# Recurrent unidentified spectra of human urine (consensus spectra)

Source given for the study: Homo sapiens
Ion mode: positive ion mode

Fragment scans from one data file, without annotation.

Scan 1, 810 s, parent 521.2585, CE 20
BEGIN PEAKS
picco 521.257: 100
picco 433.336: 4
picco 359.311: 4
picco 320.060: 3
picco 300.061: 4
picco 286.758: 2
picco 285.759: 4
picco 257.032: 4
picco 243.213: 3
END PEAKS

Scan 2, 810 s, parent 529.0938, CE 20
BEGIN PEAKS
picco 465.127: 2
picco 441.221: 2
picco 423.229: 2
picco 276.042: 100
picco 264.186: 1
picco 233.755: 2
picco 218.844: 2
picco 212.936: 2
picco 114.066: 3
END PEAKS

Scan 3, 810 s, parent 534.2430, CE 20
BEGIN PEAKS
picco 534.245: 100
picco 309.284: 3
picco 293.243: 3
picco 286.236: 3
picco 243.142: 3
picco 193.030: 3
picco 156.077: 6
picco 108.979: 3
END PEAKS

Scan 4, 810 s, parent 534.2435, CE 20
BEGIN PEAKS
picco 534.245: 100
picco 513.313: 2
picco 441.828: 2
picco 366.450: 2
picco 358.129: 2
picco 310.044: 2
picco 287.190: 2
picco 261.112: 4
picco 178.227: 5
picco 156.077: 5
END PEAKS

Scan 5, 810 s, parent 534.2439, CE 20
BEGIN PEAKS
picco 534.245: 100
picco 476.487: 2
picco 319.038: 2
picco 308.667: 2
picco 228.941: 2
picco 167.167: 2
picco 156.077: 3
picco 113.883: 2
picco 102.881: 2
picco 71.897: 2
END PEAKS

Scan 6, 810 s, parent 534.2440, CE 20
BEGIN PEAKS
picco 534.245: 100
picco 443.377: 2
picco 431.457: 2
picco 353.307: 2
picco 197.796: 2
picco 183.777: 2
picco 178.228: 4
picco 156.076: 4
picco 114.066: 2
picco 95.996: 2
END PEAKS

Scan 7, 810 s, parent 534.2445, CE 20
BEGIN PEAKS
picco 534.245: 100
picco 483.972: 4
picco 366.699: 4
picco 349.005: 4
picco 285.892: 4
picco 282.082: 5
picco 245.982: 4
picco 156.077: 4
picco 121.045: 4
picco 75.883: 4
END PEAKS

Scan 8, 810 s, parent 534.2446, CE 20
BEGIN PEAKS
picco 534.245: 100
picco 528.206: 3
picco 472.694: 3
picco 261.112: 5
picco 247.260: 3
picco 208.814: 3
picco 182.967: 3
picco 163.809: 3
picco 156.077: 4
picco 153.811: 2
END PEAKS

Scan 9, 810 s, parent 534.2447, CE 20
BEGIN PEAKS
picco 534.244: 100
picco 466.454: 2
picco 463.499: 2
picco 458.082: 2
picco 391.471: 2
picco 352.396: 2
picco 264.174: 2
picco 227.008: 2
picco 178.228: 4
picco 156.077: 4
END PEAKS

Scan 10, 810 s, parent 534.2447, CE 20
BEGIN PEAKS
picco 534.245: 100
picco 506.933: 3
picco 437.197: 3
picco 429.766: 3
picco 379.396: 3
picco 359.139: 4
picco 351.257: 4
picco 348.941: 3
picco 282.082: 4
picco 151.959: 4
END PEAKS

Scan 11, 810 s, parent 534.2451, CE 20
BEGIN PEAKS
picco 534.245: 100
picco 523.010: 2
picco 458.776: 2
picco 411.376: 2
picco 272.998: 2
picco 261.112: 6
picco 179.026: 2
picco 156.077: 4
picco 128.062: 2
picco 65.032: 2
END PEAKS

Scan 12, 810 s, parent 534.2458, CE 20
BEGIN PEAKS
picco 534.246: 100
picco 488.240: 2
picco 458.101: 1
picco 428.249: 1
picco 406.921: 1
picco 401.863: 1
picco 241.035: 2
picco 156.077: 2
picco 154.124: 1
picco 138.130: 1
END PEAKS

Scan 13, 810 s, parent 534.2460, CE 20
BEGIN PEAKS
picco 534.245: 100
picco 415.698: 1
picco 387.988: 2
picco 320.780: 1
picco 284.737: 1
picco 248.047: 1
picco 196.862: 1
picco 168.048: 1
picco 156.077: 3
picco 113.033: 2
END PEAKS

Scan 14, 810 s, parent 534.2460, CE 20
BEGIN PEAKS
picco 534.245: 100
picco 491.433: 3
picco 477.195: 3
picco 469.003: 3
picco 389.882: 3
picco 347.809: 3
picco 221.961: 3
picco 192.052: 4
picco 187.094: 3
picco 138.950: 3
END PEAKS

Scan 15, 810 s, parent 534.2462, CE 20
BEGIN PEAKS
picco 534.245: 100
picco 393.254: 1
picco 346.307: 1
picco 334.105: 1
picco 292.192: 2
picco 221.170: 2
picco 165.099: 2
picco 163.977: 2
picco 156.203: 2
picco 156.077: 4
END PEAKS

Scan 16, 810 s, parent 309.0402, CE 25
BEGIN PEAKS
picco 270.029: 30
picco 264.007: 4
picco 252.019: 100
picco 249.980: 5
picco 234.008: 46
picco 226.039: 6
picco 224.001: 6
picco 215.997: 7
picco 208.029: 12
picco 194.013: 4
END PEAKS

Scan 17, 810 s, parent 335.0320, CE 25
BEGIN PEAKS
picco 289.000: 18
picco 270.989: 100
picco 252.979: 90
picco 252.019: 22
picco 250.015: 48
picco 226.999: 49
picco 222.020: 37
picco 199.004: 21
picco 192.994: 11
picco 180.994: 49
END PEAKS

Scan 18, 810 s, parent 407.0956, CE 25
BEGIN PEAKS
picco 407.096: 53
picco 389.092: 3
picco 285.079: 4
picco 273.080: 10
picco 273.044: 5
picco 231.149: 4
picco 231.113: 6
picco 231.101: 11
picco 231.063: 100
picco 213.058: 11
END PEAKS

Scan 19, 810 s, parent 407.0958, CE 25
BEGIN PEAKS
picco 407.096: 8
picco 273.081: 5
picco 231.114: 8
picco 231.101: 9
picco 231.063: 100
picco 213.059: 5
picco 199.023: 3
picco 190.153: 3
picco 178.966: 3
picco 114.066: 2
END PEAKS

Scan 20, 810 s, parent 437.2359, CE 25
BEGIN PEAKS
picco 437.237: 100
picco 432.143: 2
picco 392.993: 3
picco 291.267: 2
picco 261.123: 4
picco 261.110: 3
picco 261.074: 12
picco 245.782: 2
picco 231.113: 2
picco 178.225: 4
END PEAKS

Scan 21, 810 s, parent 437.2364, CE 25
BEGIN PEAKS
picco 437.236: 100
picco 356.082: 2
picco 261.124: 6
picco 261.110: 3
picco 261.074: 4
picco 251.180: 1
picco 250.837: 2
picco 213.984: 2
picco 171.884: 2
picco 124.125: 1
END PEAKS

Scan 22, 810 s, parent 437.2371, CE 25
BEGIN PEAKS
picco 437.236: 100
picco 298.201: 3
picco 280.191: 2
picco 279.073: 2
picco 261.123: 4
picco 261.111: 4
picco 261.075: 5
picco 254.175: 2
picco 205.159: 2
picco 187.148: 2
END PEAKS

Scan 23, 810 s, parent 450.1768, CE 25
BEGIN PEAKS
picco 450.176: 62
picco 311.043: 4
picco 293.034: 10
picco 290.816: 4
picco 274.170: 22
picco 274.144: 100
picco 274.107: 25
picco 273.168: 14
picco 195.172: 4
picco 58.932: 4
END PEAKS

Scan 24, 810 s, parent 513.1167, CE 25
BEGIN PEAKS
picco 336.074: 7
picco 318.063: 95
picco 317.066: 6
picco 292.084: 11
picco 290.068: 7
picco 274.073: 100
picco 273.075: 27
picco 272.057: 76
picco 196.061: 7
picco 121.029: 8
END PEAKS

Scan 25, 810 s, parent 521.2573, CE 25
BEGIN PEAKS
picco 521.257: 100
picco 510.296: 1
picco 470.035: 1
picco 465.545: 1
picco 400.262: 1
picco 370.267: 1
picco 357.790: 1
picco 230.982: 1
picco 229.120: 1
picco 138.111: 1
END PEAKS

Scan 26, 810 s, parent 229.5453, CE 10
BEGIN PEAKS
picco 208.995: 5
picco 190.985: 32
picco 172.974: 11
picco 147.116: 1
picco 145.046: 7
picco 144.043: 100
picco 134.995: 2
picco 133.100: 2
picco 116.985: 11
picco 98.975: 22
END PEAKS

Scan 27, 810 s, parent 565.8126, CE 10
BEGIN PEAKS
picco 565.812: 100
picco 500.287: 5
picco 499.786: 12
picco 472.761: 8
picco 263.012: 4
picco 246.145: 15
picco 187.107: 7
picco 178.227: 11
picco 133.061: 31
picco 102.058: 4
END PEAKS

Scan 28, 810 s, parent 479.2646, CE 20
BEGIN PEAKS
picco 479.262: 100
picco 475.752: 3
picco 461.251: 7
picco 453.306: 3
picco 366.178: 5
picco 348.167: 24
picco 323.953: 3
picco 320.172: 3
picco 269.161: 4
picco 164.839: 3
END PEAKS

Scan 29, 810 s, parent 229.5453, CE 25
BEGIN PEAKS
picco 208.995: 6
picco 190.985: 30
picco 172.974: 11
picco 158.995: 2
picco 147.116: 1
picco 145.047: 7
picco 144.043: 100
picco 134.995: 3
picco 116.985: 10
picco 98.975: 24
END PEAKS

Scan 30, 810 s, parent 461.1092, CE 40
BEGIN PEAKS
picco 303.147: 2
picco 285.076: 100
picco 270.053: 3
picco 264.271: 2
picco 197.912: 2
picco 140.143: 2
picco 139.897: 2
picco 103.039: 4
picco 87.044: 2
picco 72.051: 2
END PEAKS

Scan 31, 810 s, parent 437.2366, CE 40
BEGIN PEAKS
picco 437.236: 100
picco 435.493: 1
picco 419.207: 2
picco 341.034: 1
picco 269.057: 2
picco 261.030: 1
picco 251.010: 1
picco 187.148: 2
picco 85.065: 2
picco 76.039: 2
END PEAKS

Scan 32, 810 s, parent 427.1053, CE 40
BEGIN PEAKS
picco 259.026: 50
picco 241.154: 14
picco 241.016: 100
picco 223.005: 11
picco 217.015: 9
picco 215.037: 24
picco 199.005: 40
picco 197.026: 44
picco 158.974: 8
picco 141.000: 12
END PEAKS

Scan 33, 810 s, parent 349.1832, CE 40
BEGIN PEAKS
picco 349.183: 100
picco 345.018: 2
picco 271.048: 1
picco 258.011: 1
picco 237.835: 1
picco 217.074: 1
picco 146.060: 1
picco 100.076: 1
picco 70.065: 2
picco 58.894: 1
END PEAKS

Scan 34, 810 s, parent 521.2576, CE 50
BEGIN PEAKS
picco 521.257: 100
picco 367.408: 3
picco 339.652: 3
picco 254.268: 3
picco 231.993: 3
picco 189.045: 3
picco 179.111: 3
picco 178.229: 6
picco 146.819: 3
picco 110.072: 3
END PEAKS

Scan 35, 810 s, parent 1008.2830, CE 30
BEGIN PEAKS
picco 882.194: 3
picco 855.806: 3
picco 630.562: 3
picco 542.570: 3
picco 522.113: 100
picco 510.163: 3
picco 509.159: 93
picco 464.108: 8
picco 420.082: 5
picco 76.982: 3
END PEAKS

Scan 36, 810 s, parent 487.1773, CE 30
BEGIN PEAKS
picco 487.177: 100
picco 429.172: 12
picco 311.183: 7
picco 311.093: 3
picco 275.081: 3
picco 257.070: 4
picco 221.126: 3
picco 169.957: 3
picco 114.066: 3
picco 97.001: 3
END PEAKS

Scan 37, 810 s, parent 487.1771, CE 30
BEGIN PEAKS
picco 487.177: 100
picco 429.171: 14
picco 402.651: 1
picco 373.947: 1
picco 323.212: 1
picco 311.182: 1
picco 294.758: 1
picco 249.010: 1
picco 178.225: 3
picco 70.046: 1
END PEAKS

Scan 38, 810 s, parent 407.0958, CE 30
BEGIN PEAKS
picco 407.097: 3
picco 349.184: 19
picco 348.828: 3
picco 348.273: 3
picco 231.113: 10
picco 231.102: 9
picco 231.063: 100
picco 213.102: 3
picco 213.091: 3
picco 203.082: 3
END PEAKS

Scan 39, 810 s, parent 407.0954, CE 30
BEGIN PEAKS
picco 273.081: 6
picco 273.044: 7
picco 232.076: 3
picco 231.149: 4
picco 231.113: 9
picco 231.101: 15
picco 231.063: 100
picco 213.058: 13
picco 195.047: 6
picco 139.073: 3
END PEAKS

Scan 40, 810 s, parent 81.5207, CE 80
BEGIN PEAKS
picco 64.942: 4
picco 63.942: 100
picco 56.965: 11
END PEAKS

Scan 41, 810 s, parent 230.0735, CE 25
BEGIN PEAKS
picco 230.073: 100
picco 212.128: 1
picco 202.042: 1
picco 202.011: 1
picco 167.073: 1
picco 159.988: 1
picco 140.017: 3
picco 84.960: 1
END PEAKS

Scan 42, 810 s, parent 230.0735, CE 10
BEGIN PEAKS
picco 230.073: 100
picco 212.165: 1
picco 207.054: 1
picco 202.010: 2
picco 189.044: 1
picco 182.027: 1
picco 140.016: 1
END PEAKS

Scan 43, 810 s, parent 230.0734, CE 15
BEGIN PEAKS
picco 230.073: 100
picco 212.165: 1
picco 207.054: 1
picco 202.010: 2
picco 182.027: 1
picco 140.017: 1
END PEAKS

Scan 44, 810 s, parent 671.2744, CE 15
BEGIN PEAKS
picco 671.274: 100
picco 495.242: 69
END PEAKS

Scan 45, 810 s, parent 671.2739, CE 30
BEGIN PEAKS
picco 495.242: 100
picco 437.236: 2
END PEAKS

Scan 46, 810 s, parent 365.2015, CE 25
BEGIN PEAKS
picco 365.201: 100
picco 321.211: 1
picco 320.180: 27
picco 303.054: 1
picco 236.122: 2
picco 197.137: 1
picco 189.090: 3
picco 189.055: 2
picco 137.133: 1
picco 75.027: 1
END PEAKS

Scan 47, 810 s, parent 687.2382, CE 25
BEGIN PEAKS
picco 687.242: 2
picco 511.207: 100
picco 409.175: 3
END PEAKS

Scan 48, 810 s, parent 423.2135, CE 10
BEGIN PEAKS
picco 423.213: 100
picco 405.120: 1
picco 401.041: 2
picco 382.033: 1
picco 251.964: 1
picco 247.181: 35
picco 247.132: 3
picco 247.096: 12
picco 199.021: 1
END PEAKS

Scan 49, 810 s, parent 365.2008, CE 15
BEGIN PEAKS
picco 365.201: 100
picco 320.179: 1
picco 189.090: 1
picco 189.055: 2
END PEAKS

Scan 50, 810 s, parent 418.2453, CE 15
BEGIN PEAKS
picco 418.245: 100
picco 189.091: 2
END PEAKS

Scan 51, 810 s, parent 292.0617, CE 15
BEGIN PEAKS
picco 292.062: 100
picco 274.144: 1
picco 274.109: 1
picco 269.031: 1
picco 206.025: 1
picco 191.070: 1
picco 167.107: 1
picco 102.092: 1
END PEAKS

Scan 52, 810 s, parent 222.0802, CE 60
BEGIN PEAKS
picco 180.061: 3
picco 162.051: 7
picco 146.997: 13
picco 128.986: 11
picco 115.978: 3
picco 110.975: 3
picco 91.054: 5
picco 90.948: 3
picco 65.039: 3
picco 56.965: 100
END PEAKS

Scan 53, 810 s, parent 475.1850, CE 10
BEGIN PEAKS
picco 475.185: 82
picco 459.280: 100
picco 457.208: 1
picco 447.224: 2
picco 275.080: 2
picco 257.069: 2
picco 177.112: 3
picco 136.075: 6
picco 133.085: 6
picco 89.059: 3
END PEAKS

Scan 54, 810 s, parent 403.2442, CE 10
BEGIN PEAKS
picco 403.244: 100
picco 343.070: 3
picco 287.080: 2
picco 245.070: 1
picco 228.015: 3
picco 227.164: 1
picco 227.127: 2
picco 215.139: 1
picco 209.153: 1
picco 209.117: 1
END PEAKS

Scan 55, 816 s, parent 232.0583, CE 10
BEGIN PEAKS
picco 232.058: 100
picco 229.945: 1
picco 227.059: 2
picco 209.048: 2
picco 208.955: 5
picco 204.102: 1
picco 204.006: 1
picco 190.945: 1
picco 186.091: 23
picco 174.128: 6
END PEAKS

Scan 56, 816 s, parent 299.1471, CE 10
BEGIN PEAKS
picco 299.147: 100
picco 283.176: 1
picco 275.878: 1
picco 258.063: 1
picco 256.909: 1
picco 256.063: 1
picco 255.064: 3
picco 239.021: 1
picco 214.029: 1
picco 196.019: 2
END PEAKS

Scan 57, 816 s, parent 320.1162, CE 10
BEGIN PEAKS
picco 320.117: 100
picco 297.089: 44
picco 297.015: 45
picco 285.133: 28
picco 279.079: 64
picco 279.006: 32
picco 278.045: 33
picco 260.999: 12
picco 260.034: 19
picco 204.102: 16
END PEAKS

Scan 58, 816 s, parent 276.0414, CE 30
BEGIN PEAKS
picco 276.041: 92
picco 271.049: 100
picco 271.011: 19
picco 253.038: 70
picco 216.196: 7
picco 213.007: 8
picco 189.995: 6
picco 178.226: 14
picco 171.063: 9
picco 144.044: 19
END PEAKS

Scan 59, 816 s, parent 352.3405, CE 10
BEGIN PEAKS
picco 352.340: 100
picco 329.324: 31
picco 311.870: 2
picco 311.313: 3
picco 178.227: 2
picco 177.091: 2
picco 176.070: 3
picco 158.169: 2
picco 90.070: 2
picco 89.943: 2
END PEAKS

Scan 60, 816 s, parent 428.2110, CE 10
BEGIN PEAKS
picco 428.212: 100
picco 411.184: 3
picco 405.145: 4
picco 387.135: 7
picco 386.868: 3
picco 329.352: 2
picco 289.181: 10
picco 271.170: 5
picco 262.158: 2
picco 158.970: 2
END PEAKS

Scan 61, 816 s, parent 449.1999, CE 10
BEGIN PEAKS
picco 449.199: 100
picco 436.678: 3
picco 435.150: 3
picco 414.686: 3
picco 403.091: 7
picco 361.823: 3
picco 273.168: 6
picco 273.110: 4
picco 273.075: 6
END PEAKS

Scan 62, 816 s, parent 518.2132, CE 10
BEGIN PEAKS
picco 518.213: 100
picco 349.711: 2
picco 342.129: 2
picco 250.743: 2
picco 219.820: 1
picco 215.910: 2
picco 205.219: 1
picco 178.225: 5
picco 110.062: 2
picco 83.982: 2
END PEAKS

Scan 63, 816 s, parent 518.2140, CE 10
BEGIN PEAKS
picco 518.213: 100
picco 393.461: 3
picco 379.890: 3
picco 375.129: 2
picco 366.945: 2
picco 297.854: 2
picco 214.924: 2
picco 199.255: 2
picco 114.070: 2
picco 84.088: 2
END PEAKS

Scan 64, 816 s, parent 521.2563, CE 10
BEGIN PEAKS
picco 521.257: 100
picco 470.397: 4
picco 464.370: 4
picco 452.815: 4
picco 450.922: 4
picco 443.921: 3
picco 244.837: 4
picco 119.978: 3
picco 75.042: 3
picco 50.938: 3
END PEAKS

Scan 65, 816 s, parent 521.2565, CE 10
BEGIN PEAKS
picco 521.257: 100
picco 469.678: 3
picco 466.730: 3
picco 384.318: 3
picco 350.661: 3
picco 281.969: 3
picco 236.888: 3
picco 178.227: 4
picco 165.021: 2
picco 105.924: 3
END PEAKS

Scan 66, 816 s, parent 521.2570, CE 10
BEGIN PEAKS
picco 521.257: 100
picco 437.241: 5
picco 387.181: 5
picco 345.135: 5
picco 339.821: 4
picco 318.116: 4
picco 173.217: 4
picco 162.879: 5
picco 117.031: 5
picco 59.067: 4
END PEAKS

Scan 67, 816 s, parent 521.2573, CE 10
BEGIN PEAKS
picco 521.256: 100
picco 424.984: 3
picco 402.011: 2
picco 270.740: 3
picco 253.048: 3
picco 221.165: 3
picco 208.063: 3
picco 199.918: 3
picco 178.225: 7
picco 159.973: 2
END PEAKS

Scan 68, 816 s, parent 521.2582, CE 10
BEGIN PEAKS
picco 521.256: 100
picco 451.390: 5
picco 378.802: 5
picco 346.255: 5
picco 339.657: 5
picco 261.770: 5
picco 255.731: 5
picco 215.255: 5
picco 186.062: 5
picco 119.920: 5
END PEAKS

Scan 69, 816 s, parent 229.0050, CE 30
BEGIN PEAKS
picco 201.010: 9
picco 186.983: 7
picco 185.060: 5
picco 182.999: 7
picco 168.973: 7
picco 158.988: 100
picco 157.065: 5
picco 151.039: 5
picco 140.977: 5
picco 115.982: 6
END PEAKS

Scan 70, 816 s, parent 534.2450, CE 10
BEGIN PEAKS
picco 534.245: 100
picco 532.576: 2
picco 448.860: 2
picco 346.271: 2
picco 320.329: 2
picco 320.208: 2
picco 267.045: 2
picco 254.723: 2
picco 224.767: 2
picco 210.999: 2
END PEAKS

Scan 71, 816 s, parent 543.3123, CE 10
BEGIN PEAKS
picco 543.312: 100
picco 514.525: 2
picco 500.306: 11
picco 497.227: 17
picco 494.336: 2
picco 483.280: 3
picco 422.854: 2
picco 408.832: 2
picco 252.858: 2
picco 178.229: 2
END PEAKS

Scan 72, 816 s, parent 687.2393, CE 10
BEGIN PEAKS
picco 687.241: 100
picco 657.901: 3
picco 581.289: 3
picco 511.495: 3
picco 511.208: 63
picco 480.345: 3
picco 479.237: 2
picco 407.764: 3
picco 364.676: 3
picco 219.180: 3
END PEAKS

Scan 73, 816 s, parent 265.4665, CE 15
BEGIN PEAKS
picco 247.189: 3
picco 59.069: 25
picco 58.065: 100
END PEAKS

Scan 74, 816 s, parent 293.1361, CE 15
BEGIN PEAKS
picco 293.135: 100
picco 275.127: 2
picco 271.010: 2
picco 270.030: 2
picco 265.054: 2
picco 250.999: 2
picco 250.016: 3
picco 249.059: 3
picco 247.026: 2
picco 233.115: 2
END PEAKS

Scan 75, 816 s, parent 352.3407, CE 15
BEGIN PEAKS
picco 352.340: 73
picco 334.169: 6
picco 329.324: 100
picco 311.118: 5
picco 282.015: 8
picco 262.026: 7
picco 190.087: 6
picco 178.228: 5
picco 176.071: 17
picco 93.037: 8
END PEAKS

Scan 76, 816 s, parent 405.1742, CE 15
BEGIN PEAKS
picco 405.174: 100
picco 383.069: 11
picco 365.057: 4
picco 357.182: 3
picco 339.080: 2
picco 243.054: 3
picco 229.083: 3
picco 229.049: 20
picco 229.018: 3
picco 228.015: 2
END PEAKS

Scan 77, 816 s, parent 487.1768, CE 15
BEGIN PEAKS
picco 487.178: 100
picco 446.688: 3
picco 443.164: 3
picco 341.885: 3
picco 329.090: 7
picco 311.078: 4
picco 202.008: 3
picco 149.841: 3
picco 81.963: 4
picco 59.978: 3
END PEAKS

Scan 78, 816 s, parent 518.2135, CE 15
BEGIN PEAKS
picco 518.213: 100
picco 438.223: 2
picco 324.171: 5
picco 209.975: 2
picco 181.210: 2
picco 176.949: 2
picco 173.902: 2
picco 149.839: 2
picco 65.939: 2
picco 52.073: 2
END PEAKS

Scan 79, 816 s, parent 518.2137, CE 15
BEGIN PEAKS
picco 518.214: 100
picco 501.401: 3
picco 324.171: 5
picco 309.809: 3
picco 275.198: 3
picco 268.197: 3
picco 242.723: 3
picco 219.795: 3
picco 178.227: 3
picco 85.978: 3
END PEAKS

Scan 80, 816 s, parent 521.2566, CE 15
BEGIN PEAKS
picco 521.256: 100
picco 467.257: 1
picco 458.351: 1
picco 406.900: 1
picco 361.809: 1
picco 345.135: 1
picco 239.249: 1
picco 178.226: 2
picco 105.862: 1
picco 75.002: 1
END PEAKS

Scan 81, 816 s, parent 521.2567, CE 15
BEGIN PEAKS
picco 521.256: 100
picco 492.583: 5
picco 475.512: 5
picco 444.277: 5
picco 341.702: 4
picco 332.229: 5
picco 96.921: 3
picco 89.978: 3
picco 89.006: 3
picco 60.948: 5
END PEAKS

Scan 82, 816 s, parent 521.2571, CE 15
BEGIN PEAKS
picco 521.256: 100
picco 507.738: 3
picco 477.526: 4
picco 407.720: 3
picco 345.135: 8
picco 293.047: 3
picco 178.225: 6
picco 167.958: 3
picco 83.995: 3
picco 63.928: 3
END PEAKS

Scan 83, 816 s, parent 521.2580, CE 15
BEGIN PEAKS
picco 521.257: 100
picco 506.184: 3
picco 465.966: 3
picco 405.431: 3
picco 345.096: 3
picco 318.982: 3
picco 306.139: 4
picco 137.137: 3
picco 128.837: 3
picco 113.015: 3
END PEAKS

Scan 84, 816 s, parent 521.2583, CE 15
BEGIN PEAKS
picco 521.257: 100
picco 447.859: 5
picco 437.007: 7
picco 434.886: 6
picco 289.740: 6
picco 268.903: 6
picco 268.783: 5
picco 262.197: 5
picco 231.775: 6
picco 56.077: 6
END PEAKS

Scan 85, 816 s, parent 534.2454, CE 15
BEGIN PEAKS
picco 534.245: 100
picco 493.045: 2
picco 358.935: 2
picco 358.166: 2
picco 261.112: 4
picco 222.000: 2
picco 210.219: 2
picco 173.214: 2
picco 143.903: 2
picco 68.083: 2
END PEAKS

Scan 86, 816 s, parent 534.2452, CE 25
BEGIN PEAKS
picco 534.245: 100
picco 488.238: 12
picco 474.443: 2
picco 447.056: 3
picco 358.128: 6
picco 309.064: 2
picco 300.119: 3
picco 267.097: 2
picco 257.880: 2
picco 156.077: 16
END PEAKS

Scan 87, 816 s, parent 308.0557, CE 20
BEGIN PEAKS
picco 285.102: 15
picco 284.044: 81
picco 266.034: 100
picco 261.879: 9
picco 248.024: 14
picco 240.055: 31
picco 233.070: 8
picco 222.044: 13
picco 135.044: 7
picco 114.066: 13
END PEAKS

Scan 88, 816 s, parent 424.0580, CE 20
BEGIN PEAKS
picco 419.052: 7
picco 401.041: 100
picco 383.068: 14
picco 383.030: 49
picco 365.020: 39
picco 339.078: 11
picco 339.041: 26
picco 248.127: 18
picco 203.058: 18
picco 185.047: 12
END PEAKS

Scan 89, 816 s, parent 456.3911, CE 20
BEGIN PEAKS
picco 385.109: 6
picco 381.157: 6
picco 353.161: 9
picco 325.151: 5
picco 281.101: 12
picco 281.079: 5
picco 280.154: 18
picco 280.097: 100
picco 262.144: 15
picco 203.107: 10
END PEAKS

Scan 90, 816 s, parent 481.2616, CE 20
BEGIN PEAKS
picco 481.262: 100
picco 465.251: 1
picco 417.167: 2
picco 305.152: 2
picco 305.136: 2
picco 305.120: 1
picco 305.101: 4
picco 282.904: 1
picco 237.933: 1
picco 103.002: 1
END PEAKS

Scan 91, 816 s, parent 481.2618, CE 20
BEGIN PEAKS
picco 481.262: 100
picco 446.465: 1
picco 441.031: 1
picco 331.983: 1
picco 301.877: 1
picco 279.781: 1
picco 231.199: 1
picco 178.226: 3
picco 114.066: 1
picco 108.932: 1
END PEAKS

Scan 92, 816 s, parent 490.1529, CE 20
BEGIN PEAKS
picco 459.280: 18
picco 362.200: 22
picco 314.121: 100
picco 313.225: 66
picco 312.216: 37
picco 177.112: 38
picco 154.068: 15
picco 133.085: 96
picco 103.038: 24
picco 89.059: 70
END PEAKS

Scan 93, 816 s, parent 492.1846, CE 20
BEGIN PEAKS
picco 492.185: 100
picco 411.883: 5
picco 356.158: 4
picco 316.152: 49
picco 316.117: 9
picco 224.855: 5
picco 107.118: 4
picco 97.009: 5
picco 91.045: 5
picco 91.021: 5
END PEAKS

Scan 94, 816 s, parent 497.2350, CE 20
BEGIN PEAKS
picco 497.235: 100
picco 428.027: 2
picco 418.852: 1
picco 366.409: 2
picco 321.166: 2
picco 225.119: 2
picco 194.777: 1
picco 180.852: 2
picco 146.104: 1
picco 62.976: 2
END PEAKS

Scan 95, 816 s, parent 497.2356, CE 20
BEGIN PEAKS
picco 497.236: 100
picco 456.996: 1
picco 428.031: 1
picco 321.168: 2
picco 321.134: 1
picco 306.776: 1
picco 304.254: 1
picco 292.155: 1
picco 288.012: 1
picco 145.156: 1
END PEAKS

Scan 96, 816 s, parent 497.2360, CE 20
BEGIN PEAKS
picco 497.235: 100
picco 403.083: 1
picco 376.237: 1
picco 321.167: 2
picco 313.028: 1
picco 271.191: 1
picco 253.934: 1
picco 193.126: 1
picco 74.884: 1
picco 68.921: 1
END PEAKS

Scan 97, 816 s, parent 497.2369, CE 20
BEGIN PEAKS
picco 497.237: 100
picco 491.168: 2
picco 410.195: 2
picco 391.331: 2
picco 355.743: 2
picco 272.183: 2
picco 224.876: 2
picco 190.995: 2
picco 127.936: 1
picco 123.865: 1
END PEAKS

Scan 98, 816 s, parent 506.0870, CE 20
BEGIN PEAKS
picco 506.087: 10
picco 495.111: 2
picco 426.130: 33
picco 409.128: 100
picco 408.120: 7
picco 390.154: 10
picco 366.085: 3
picco 295.154: 5
picco 277.143: 15
picco 157.101: 2
END PEAKS

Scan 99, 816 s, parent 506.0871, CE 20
BEGIN PEAKS
picco 506.088: 10
picco 426.130: 29
picco 409.127: 100
picco 408.119: 11
picco 405.829: 3
picco 390.153: 8
picco 295.154: 8
picco 277.144: 19
picco 157.101: 4
picco 89.060: 4
END PEAKS

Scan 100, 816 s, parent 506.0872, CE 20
BEGIN PEAKS
picco 506.090: 13
picco 426.130: 33
picco 409.160: 3
picco 409.128: 100
picco 408.119: 10
picco 390.154: 11
picco 366.085: 3
picco 348.075: 3
picco 277.144: 10
picco 176.082: 3
END PEAKS
